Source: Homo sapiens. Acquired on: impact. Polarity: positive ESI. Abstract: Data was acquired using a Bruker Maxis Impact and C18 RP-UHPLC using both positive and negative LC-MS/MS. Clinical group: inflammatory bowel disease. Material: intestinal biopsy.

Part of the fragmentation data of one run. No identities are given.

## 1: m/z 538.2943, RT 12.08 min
{158.9636, 6}
{206.8907, 5}
{282.2809, 11}
{536.6141, 13}
{538.2943, 100}

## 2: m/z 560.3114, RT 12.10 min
{90.9776, 2}
{107.9673, 3}
{133.0886, 2}
{144.0763, 2}
{158.9668, 4}
{184.8896, 4}
{494.2673, 5}
{537.2899, 3}
{537.6255, 4}
{560.3095, 100}

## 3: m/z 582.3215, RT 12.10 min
{133.0858, 3}
{144.0761, 3}
{158.9662, 2}
{184.8883, 2}
{188.1035, 3}
{516.2864, 4}
{516.7861, 3}
{537.2859, 2}
{537.6141, 2}
{579.6555, 2}
{580.3055, 2}
{580.6556, 2}
{582.3225, 100}

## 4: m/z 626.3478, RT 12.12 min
{89.0602, 3}
{90.9760, 3}
{133.0855, 3}
{158.9636, 5}
{216.9234, 4}
{541.0052, 4}
{560.3087, 5}
{581.3122, 6}
{581.6477, 6}
{581.9874, 3}
{582.3222, 2}
{623.0294, 55}
{624.0350, 10}
{624.6741, 4}
{626.3477, 100}

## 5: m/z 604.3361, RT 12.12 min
{80.9487, 3}
{89.0625, 2}
{144.0738, 2}
{207.1009, 2}
{538.2933, 5}
{538.7953, 2}
{557.3088, 2}
{557.9705, 2}
{581.3149, 9}
{581.6505, 8}
{581.9819, 7}
{582.3128, 3}
{600.9876, 3}
{601.3253, 6}
{601.6666, 4}
{601.9938, 2}
{602.8206, 2}
{604.3352, 100}
